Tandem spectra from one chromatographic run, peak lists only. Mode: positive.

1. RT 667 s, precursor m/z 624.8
<pre>
m/z:159.0 | i:62
m/z:216.9 | i:115
m/z:218.9 | i:41
m/z:227.0 | i:247
m/z:476.0 | i:32
m/z:478.0 | i:41
m/z:540.0 | i:143
m/z:558.0 | i:43
m/z:622.0 | i:999
m/z:623.0 | i:154
</pre>

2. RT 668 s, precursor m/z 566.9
<pre>
m/z:91.0 | i:150
m/z:121.0 | i:17
m/z:130.0 | i:35
m/z:159.0 | i:581
m/z:227.0 | i:999
m/z:228.0 | i:29
m/z:294.9 | i:43
m/z:362.9 | i:44
</pre>

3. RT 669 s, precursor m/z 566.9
<pre>
m/z:91.0 | i:242
m/z:121.0 | i:24
m/z:159.0 | i:626
m/z:161.0 | i:40
m/z:227.0 | i:999
m/z:228.0 | i:30
m/z:294.9 | i:23
m/z:362.9 | i:23
</pre>

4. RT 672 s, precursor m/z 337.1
<pre>
m/z:133.0 | i:43
m/z:335.2 | i:104
m/z:337.1 | i:46
m/z:337.1 | i:999
m/z:337.2 | i:107
</pre>

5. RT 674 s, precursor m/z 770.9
<pre>
m/z:91.0 | i:59
m/z:159.0 | i:139
m/z:227.0 | i:999
m/z:294.9 | i:54
m/z:362.9 | i:197
m/z:430.9 | i:96
m/z:768.5 | i:51
m/z:768.8 | i:56
m/z:769.0 | i:39
m/z:771.2 | i:43
</pre>

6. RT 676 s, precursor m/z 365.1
<pre>
m/z:91.0 | i:999
m/z:159.0 | i:704
m/z:227.0 | i:225
m/z:243.1 | i:51
m/z:365.1 | i:993
</pre>

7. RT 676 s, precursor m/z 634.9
<pre>
m/z:91.0 | i:102
m/z:159.0 | i:345
m/z:161.0 | i:15
m/z:227.0 | i:999
m/z:228.0 | i:33
m/z:229.0 | i:21
m/z:294.9 | i:49
m/z:362.9 | i:67
m/z:430.9 | i:22
m/z:633.3 | i:19
</pre>

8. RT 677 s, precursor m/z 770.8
<pre>
m/z:91.0 | i:41
m/z:159.0 | i:111
m/z:161.0 | i:39
m/z:227.0 | i:999
m/z:294.9 | i:68
m/z:362.9 | i:216
m/z:430.9 | i:150
m/z:767.8 | i:41
m/z:768.5 | i:85
m/z:770.9 | i:55
</pre>

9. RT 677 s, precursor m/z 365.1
<pre>
m/z:91.0 | i:999
m/z:159.0 | i:521
m/z:161.0 | i:31
m/z:227.0 | i:231
m/z:349.2 | i:31
m/z:363.2 | i:43
m/z:365.1 | i:634
</pre>

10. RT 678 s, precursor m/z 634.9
<pre>
m/z:91.0 | i:141
m/z:130.0 | i:26
m/z:159.0 | i:403
m/z:227.0 | i:999
m/z:228.0 | i:15
m/z:266.0 | i:18
m/z:294.9 | i:46
m/z:362.9 | i:65
m/z:430.9 | i:31
m/z:633.3 | i:44
</pre>

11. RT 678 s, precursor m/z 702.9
<pre>
m/z:91.0 | i:28
m/z:159.0 | i:204
m/z:163.0 | i:19
m/z:227.0 | i:999
m/z:294.9 | i:46
m/z:362.9 | i:102
m/z:365.1 | i:40
m/z:430.9 | i:50
m/z:699.2 | i:23
m/z:700.0 | i:21
</pre>

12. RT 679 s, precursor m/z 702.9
<pre>
m/z:91.0 | i:70
m/z:159.0 | i:289
m/z:227.0 | i:999
m/z:228.0 | i:26
m/z:294.9 | i:45
m/z:297.0 | i:20
m/z:362.9 | i:109
m/z:365.1 | i:35
m/z:430.9 | i:42
m/z:699.0 | i:20
</pre>

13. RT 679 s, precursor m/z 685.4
<pre>
m/z:159.0 | i:26
m/z:216.9 | i:22
m/z:227.0 | i:73
m/z:682.0 | i:20
m/z:682.6 | i:42
m/z:683.4 | i:21
m/z:683.6 | i:43
m/z:685.3 | i:40
m/z:685.4 | i:999
m/z:685.6 | i:21
</pre>

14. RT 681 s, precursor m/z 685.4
<pre>
m/z:159.0 | i:12
m/z:216.9 | i:12
m/z:227.0 | i:33
m/z:682.6 | i:43
m/z:683.4 | i:16
m/z:683.6 | i:20
m/z:685.2 | i:11
m/z:685.3 | i:17
m/z:685.4 | i:999
m/z:685.5 | i:13
</pre>

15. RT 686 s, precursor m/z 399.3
<pre>
m/z:91.0 | i:63
m/z:130.0 | i:232
m/z:159.0 | i:39
m/z:198.0 | i:35
m/z:399.2 | i:84
m/z:399.3 | i:999
</pre>

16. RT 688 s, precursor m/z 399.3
<pre>
m/z:86.0 | i:47
m/z:130.0 | i:175
m/z:379.3 | i:33
m/z:397.3 | i:34
m/z:399.2 | i:42
m/z:399.3 | i:999
</pre>

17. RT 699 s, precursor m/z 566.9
<pre>
m/z:91.0 | i:183
m/z:159.0 | i:519
m/z:160.0 | i:16
m/z:161.0 | i:16
m/z:227.0 | i:999
m/z:228.0 | i:40
m/z:229.0 | i:13
m/z:294.9 | i:34
m/z:362.9 | i:19
m/z:430.9 | i:13
</pre>

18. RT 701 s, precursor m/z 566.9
<pre>
m/z:91.0 | i:172
m/z:159.0 | i:499
m/z:160.0 | i:18
m/z:227.0 | i:999
m/z:228.0 | i:37
m/z:229.0 | i:12
m/z:267.0 | i:12
m/z:294.9 | i:20
m/z:362.9 | i:49
</pre>

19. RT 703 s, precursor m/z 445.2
<pre>
m/z:91.0 | i:116
m/z:108.0 | i:72
m/z:159.0 | i:131
m/z:259.0 | i:78
m/z:315.1 | i:85
m/z:389.2 | i:67
m/z:443.3 | i:999
m/z:445.2 | i:229
m/z:445.3 | i:86
m/z:445.3 | i:83
</pre>

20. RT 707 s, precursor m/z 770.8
<pre>
m/z:91.0 | i:62
m/z:159.0 | i:149
m/z:227.0 | i:999
m/z:228.0 | i:44
m/z:266.0 | i:39
m/z:294.9 | i:49
m/z:362.9 | i:228
m/z:430.9 | i:142
m/z:498.9 | i:35
m/z:768.9 | i:27
</pre>

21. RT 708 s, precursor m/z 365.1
<pre>
m/z:91.0 | i:999
m/z:159.0 | i:709
m/z:160.0 | i:38
m/z:161.0 | i:67
m/z:227.0 | i:274
m/z:243.1 | i:55
m/z:365.1 | i:31
m/z:365.1 | i:749
m/z:365.2 | i:29
</pre>

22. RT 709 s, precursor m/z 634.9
<pre>
m/z:91.0 | i:116
m/z:130.0 | i:18
m/z:159.0 | i:299
m/z:227.0 | i:999
m/z:228.0 | i:39
m/z:266.0 | i:19
m/z:294.9 | i:34
m/z:362.9 | i:77
m/z:430.9 | i:16
m/z:633.3 | i:22
</pre>

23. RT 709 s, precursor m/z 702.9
<pre>
m/z:91.0 | i:87
m/z:159.0 | i:172
m/z:227.0 | i:999
m/z:228.0 | i:45
m/z:266.0 | i:21
m/z:294.9 | i:40
m/z:362.9 | i:128
m/z:365.1 | i:36
m/z:430.9 | i:52
m/z:702.7 | i:22
</pre>

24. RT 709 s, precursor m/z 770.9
<pre>
m/z:91.0 | i:40
m/z:159.0 | i:143
m/z:227.0 | i:999
m/z:228.0 | i:41
m/z:294.9 | i:81
m/z:362.9 | i:211
m/z:430.9 | i:155
m/z:770.5 | i:30
m/z:770.9 | i:28
m/z:771.2 | i:31
</pre>

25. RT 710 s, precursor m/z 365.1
<pre>
m/z:91.0 | i:999
m/z:159.0 | i:615
m/z:161.0 | i:35
m/z:163.1 | i:25
m/z:227.0 | i:154
m/z:243.1 | i:47
m/z:349.2 | i:27
m/z:365.1 | i:516
m/z:365.2 | i:37
</pre>

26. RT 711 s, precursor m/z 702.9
<pre>
m/z:91.0 | i:54
m/z:159.0 | i:240
m/z:227.0 | i:999
m/z:228.0 | i:54
m/z:294.9 | i:48
m/z:362.9 | i:174
m/z:365.1 | i:34
m/z:430.9 | i:49
m/z:702.7 | i:28
m/z:703.0 | i:29
</pre>

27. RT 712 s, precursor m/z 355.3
<pre>
m/z:91.0 | i:141
m/z:159.0 | i:54
m/z:217.1 | i:46
m/z:355.3 | i:999
</pre>

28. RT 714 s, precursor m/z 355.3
<pre>
m/z:80.9 | i:53
m/z:91.0 | i:119
m/z:355.3 | i:999
</pre>

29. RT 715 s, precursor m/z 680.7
<pre>
m/z:135.0 | i:116
m/z:227.0 | i:235
m/z:337.1 | i:655
m/z:365.1 | i:999
m/z:366.1 | i:131
m/z:677.2 | i:252
m/z:677.5 | i:182
m/z:680.5 | i:336
m/z:680.7 | i:401
m/z:681.0 | i:480
</pre>

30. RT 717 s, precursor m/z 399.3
<pre>
m/z:91.0 | i:29
m/z:130.0 | i:181
m/z:135.0 | i:28
m/z:159.0 | i:44
m/z:266.0 | i:28
m/z:397.3 | i:39
m/z:399.2 | i:47
m/z:399.3 | i:999
</pre>

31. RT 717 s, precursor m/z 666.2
<pre>
m/z:121.0 | i:96
m/z:159.0 | i:263
m/z:227.0 | i:999
m/z:257.0 | i:107
m/z:266.0 | i:179
m/z:663.5 | i:161
m/z:664.5 | i:90
m/z:666.0 | i:493
m/z:666.2 | i:733
m/z:666.5 | i:500
</pre>

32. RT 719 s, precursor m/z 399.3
<pre>
m/z:63.0 | i:35
m/z:86.0 | i:35
m/z:130.0 | i:135
m/z:159.0 | i:41
m/z:399.2 | i:54
m/z:399.3 | i:999
</pre>

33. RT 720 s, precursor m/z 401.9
<pre>
m/z:91.0 | i:171
m/z:130.0 | i:473
m/z:131.0 | i:68
m/z:198.0 | i:90
m/z:266.0 | i:77
m/z:399.3 | i:999
m/z:400.3 | i:52
m/z:400.3 | i:318
</pre>

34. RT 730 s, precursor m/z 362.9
<pre>
m/z:91.0 | i:999
m/z:159.0 | i:710
m/z:160.0 | i:19
m/z:227.0 | i:351
m/z:347.2 | i:15
</pre>

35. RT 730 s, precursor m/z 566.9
<pre>
m/z:91.0 | i:204
m/z:159.0 | i:511
m/z:160.0 | i:12
m/z:227.0 | i:999
m/z:228.0 | i:28
m/z:229.0 | i:14
m/z:294.9 | i:27
m/z:362.9 | i:43
m/z:430.9 | i:14
</pre>

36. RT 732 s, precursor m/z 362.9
<pre>
m/z:91.0 | i:999
m/z:105.0 | i:27
m/z:159.0 | i:812
m/z:227.0 | i:375
</pre>

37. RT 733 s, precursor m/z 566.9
<pre>
m/z:91.0 | i:286
m/z:159.0 | i:647
m/z:160.0 | i:18
m/z:220.9 | i:33
m/z:227.0 | i:999
m/z:228.0 | i:64
m/z:288.9 | i:41
m/z:294.9 | i:19
m/z:362.9 | i:30
</pre>

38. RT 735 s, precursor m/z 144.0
<pre>
m/z:62.9 | i:162
m/z:85.0 | i:999
m/z:103.0 | i:159
m/z:121.0 | i:47
m/z:122.0 | i:117
m/z:132.0 | i:40
</pre>

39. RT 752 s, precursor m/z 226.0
<pre>
m/z:85.0 | i:141
m/z:105.0 | i:129
m/z:118.9 | i:94
m/z:139.0 | i:137
m/z:157.0 | i:443
m/z:159.0 | i:101
m/z:175.0 | i:999
m/z:177.0 | i:86
m/z:185.0 | i:704
m/z:203.0 | i:88
</pre>

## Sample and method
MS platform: maXis
Study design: Human fecal metabolomics study related to diabetes, with MZmine processed outputs.
Method: maXis instrument, LC-MS
Run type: blank
Study: SEED Grants B0016 - - Fecal MZmine Outputs ONLY
